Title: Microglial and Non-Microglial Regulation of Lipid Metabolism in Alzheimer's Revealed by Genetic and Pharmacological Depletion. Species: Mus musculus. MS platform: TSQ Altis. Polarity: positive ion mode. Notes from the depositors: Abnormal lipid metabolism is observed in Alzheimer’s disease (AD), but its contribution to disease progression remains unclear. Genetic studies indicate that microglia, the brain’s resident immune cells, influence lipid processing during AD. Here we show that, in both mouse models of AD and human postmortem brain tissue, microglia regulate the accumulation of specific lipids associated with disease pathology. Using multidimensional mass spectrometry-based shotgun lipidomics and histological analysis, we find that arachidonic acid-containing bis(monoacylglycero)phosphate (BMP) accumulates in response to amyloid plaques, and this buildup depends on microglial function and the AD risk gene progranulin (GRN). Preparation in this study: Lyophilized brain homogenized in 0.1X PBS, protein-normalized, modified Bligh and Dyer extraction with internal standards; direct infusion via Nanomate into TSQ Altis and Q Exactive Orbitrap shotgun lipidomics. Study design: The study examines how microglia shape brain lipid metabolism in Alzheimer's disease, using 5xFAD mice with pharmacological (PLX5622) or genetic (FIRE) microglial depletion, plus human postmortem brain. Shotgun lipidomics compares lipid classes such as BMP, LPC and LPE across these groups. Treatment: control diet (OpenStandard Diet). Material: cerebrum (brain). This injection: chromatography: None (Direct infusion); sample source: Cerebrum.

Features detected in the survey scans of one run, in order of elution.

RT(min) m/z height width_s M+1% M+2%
6.73 940.2 1.5e5 8 - -
6.75 952.4 1.9e5 151 - -
6.75 958.7 1.9e5 154 86 -
6.75 906.8 1.8e5 22 - -
6.75 896.0 1.8e5 17 - -
6.75 926.5 1.8e5 16 - -
6.75 601.9 1.8e5 10 - -
6.75 628.7 1.5e5 6 - -
6.75 956.1 1.4e5 5 - -
6.75 866.1 1.4e5 4 - -
6.76 678.6 1.9e5 28 - -
6.76 901.1 1.6e5 9 - -
6.76 684.9 1.5e5 8 - -
6.77 969.7 1.8e5 143 - -
6.77 947.0 1.6e5 13 - -
6.77 981.8 1.6e5 26 - -
6.79 975.4 1.9e5 6 85 -
6.79 705.6 1.9e5 148 - -
6.79 964.3 1.8e5 18 - -
6.79 962.7 1.7e5 12 - -
6.79 610.6 1.7e5 42 - -
6.79 987.7 1.3e5 15 - -
6.80 691.7 2.1e5 6 - -
6.80 887.6 2.0e5 164 - -
6.80 990.7 1.7e5 160 - -
6.80 671.9 1.6e5 6 - -
6.80 620.5 1.5e5 146 - -
6.80 979.1 1.5e5 6 - -
6.81 703.4 2.1e5 224 - -
6.81 664.7 2.0e5 10 - -
6.81 704.9 1.7e5 21 - -
6.81 607.8 1.6e5 22 - -
6.83 702.5 2.0e5 18 - -
6.83 717.1 1.9e5 8 - -
6.83 706.3 1.8e5 147 - -
6.83 935.3 1.7e5 18 91 -
6.83 976.1 1.7e5 21 - -
6.83 613.8 1.7e5 153 - -
6.83 954.0 1.7e5 12 93 -
6.83 994.4 1.7e5 137 - -
6.83 936.8 1.4e5 4 - -
6.84 887.2 1.9e5 10 - -
6.84 871.9 1.8e5 133 - -
6.84 626.1 1.8e5 9 - -
6.84 991.6 1.6e5 140 - -
6.84 890.9 1.6e5 8 - -
6.84 656.0 1.5e5 17 - -
6.84 895.0 1.3e5 6 - -
6.85 637.7 2.0e5 10 - -
6.85 930.1 2.0e5 19 - -
6.85 716.0 1.8e5 16 - -
6.85 897.1 1.8e5 10 - -
6.87 615.1 1.9e5 13 - -
6.87 951.6 1.9e5 30 - -
6.87 959.2 1.8e5 10 - -
6.87 659.9 1.8e5 10 - -
6.87 989.7 1.7e5 136 - -
6.87 686.3 1.7e5 9 - -
6.87 973.6 1.6e5 144 - -
6.87 925.2 1.6e5 140 - -
6.87 968.3 1.3e5 14 - -
6.88 700.8 1.8e5 7 - -
6.88 927.0 1.8e5 12 - -
6.88 960.9 1.7e5 10 - -
6.88 983.0 1.5e5 15 97 -
6.89 947.6 1.9e5 17 - -
6.89 991.2 1.8e5 10 - -
6.89 904.9 1.8e5 6 - -
6.89 933.2 1.7e5 5 - -
6.89 984.9 1.6e5 131 - -
6.89 944.0 1.5e5 7 - -
6.89 957.8 1.4e5 9 - -
6.91 605.7 1.4e5 10 - -
6.92 663.9 2.1e5 10 - -
6.92 702.0 1.8e5 6 - -
6.92 919.9 1.6e5 6 - -
6.92 663.0 1.6e5 7 - -
6.92 630.0 1.6e5 5 - -
6.92 635.0 1.4e5 6 - -
6.93 644.5 1.8e5 148 - -
6.93 945.3 1.7e5 10 - -
6.93 614.6 1.5e5 6 - -
6.95 932.6 1.8e5 146 - -
6.95 917.7 1.7e5 19 - -
6.95 943.2 1.7e5 8 - -
6.96 919.5 1.9e5 165 92 -
6.96 963.3 1.8e5 7 81 -
6.96 992.5 1.8e5 151 86 -
6.96 993.2 1.6e5 16 - -
6.96 937.5 1.4e5 10 - -
6.96 611.1 1.4e5 6 - -
6.96 903.3 1.2e5 5 - -
6.97 713.2 2.1e5 132 - -
6.97 678.2 2.1e5 189 - -
6.97 654.9 1.9e5 5 - -
6.97 998.2 1.9e5 137 - -
6.97 612.4 1.8e5 152 - -
6.97 935.6 1.7e5 171 - -
6.97 909.8 1.7e5 132 - -
6.97 926.0 1.6e5 133 - -
6.97 858.0 1.6e5 10 - -
6.97 994.8 1.6e5 153 - -
6.97 961.9 1.4e5 128 - -
6.99 618.3 2.0e5 167 - -
6.99 910.5 1.7e5 131 - -
6.99 889.2 1.7e5 4 - -
6.99 928.5 1.7e5 144 - -
6.99 946.1 1.5e5 130 - -
6.99 997.5 1.3e5 129 - -
6.99 646.1 1.1e5 125 - -
7.00 622.4 2.1e5 207 - -
7.00 891.5 2.1e5 168 - -
7.00 922.2 1.8e5 128 - -
7.00 956.8 1.8e5 135 - -
7.00 965.5 1.7e5 142 86 -
7.00 689.7 1.7e5 131 - -
7.00 982.5 1.6e5 148 - -
7.00 924.2 1.6e5 134 - -
9.02 631.2 1.8e5 134 - -
9.04 908.5 2.0e5 210 - -
9.04 616.4 1.9e5 147 - -
9.04 936.6 1.9e5 133 - -
9.04 921.8 1.9e5 144 - -
9.04 400.1 1.7e5 7 - -
9.04 882.2 1.7e5 128 - -
9.04 979.3 1.6e5 137 - -
9.07 690.6 2.1e5 135 - -
9.07 460.2 1.9e5 60 - -
9.07 561.5 1.7e5 8 - -
9.07 976.2 1.6e5 128 - -
9.07 955.6 1.6e5 147 - -
9.07 996.5 1.5e5 143 - -
9.07 957.5 1.5e5 129 - -
9.07 424.2 1.3e5 8 - -
9.09 415.2 2.1e5 60 - -
9.09 588.7 1.9e5 7 - -
9.09 702.7 1.8e5 133 - -
9.09 987.3 1.7e5 143 - -
9.09 925.7 1.6e5 137 - -
9.09 714.0 1.6e5 134 - -
9.09 524.1 1.5e5 8 - -
9.09 454.3 1.4e5 7 - -
9.09 927.6 1.4e5 136 - -
9.11 601.7 2.1e5 133 - -
9.11 641.6 2.0e5 153 - -
9.11 499.2 1.8e5 60 - -
9.11 888.0 1.7e5 135 - -
9.11 660.7 1.7e5 140 - -
9.11 562.4 1.6e5 13 - -
9.11 875.4 1.6e5 144 - -
9.11 504.3 1.6e5 12 - -
9.11 390.2 1.5e5 18 - -
9.11 478.3 1.5e5 21 - -
9.11 496.2 1.5e5 12 - -
9.11 497.2 1.5e5 16 - -
9.11 951.2 1.4e5 17 - -
9.11 520.3 1.4e5 7 - -
9.13 619.5 1.7e5 139 - -
9.13 973.7 1.6e5 14 - -
9.13 458.2 1.6e5 26 - -
9.13 374.2 1.6e5 40 - -
9.15 909.4 2.1e5 215 - -
9.15 578.6 2.1e5 10 - -
9.15 492.3 1.9e5 60 - -
9.15 728.9 1.8e5 9 - -
9.15 639.7 1.7e5 139 - -
9.15 672.2 1.7e5 12 - -
9.18 639.0 2.1e5 137 - -
9.18 522.5 2.1e5 16 - -
9.18 577.4 2.0e5 35 - -
9.18 585.4 1.9e5 34 - -
9.18 448.3 1.8e5 12 - -
9.18 539.3 1.6e5 16 - -
9.20 718.9 2.0e5 137 - -
9.20 604.9 2.0e5 137 - -
9.20 519.2 1.8e5 47 - -
9.20 358.2 1.6e5 13 - -
9.20 406.3 1.6e5 22 - -
9.20 989.2 1.5e5 9 - -
9.22 984.6 2.2e5 195 - -
9.22 429.1 2.0e5 59 - -
9.22 484.9 1.8e5 9 - -
9.22 571.0 1.6e5 8 - -
9.24 475.2 2.0e5 7 - -
9.24 555.2 1.9e5 17 - -
9.24 971.1 1.5e5 156 - -
9.24 905.5 1.5e5 31 - -
9.24 975.5 1.4e5 9 - -
9.24 468.2 1.3e5 13 - -
9.26 960.4 1.9e5 165 - -
9.26 611.5 1.7e5 139 - -
9.26 588.4 1.7e5 16 - -
9.26 981.1 1.2e5 7 - -
9.28 633.5 2.2e5 21 - -
9.28 557.0 1.9e5 29 - -
9.28 578.3 1.9e5 20 - -
9.28 715.1 1.8e5 10 - -
9.28 979.7 1.4e5 9 - -
9.31 584.4 2.1e5 26 - -
9.31 947.6 2.0e5 33 - -
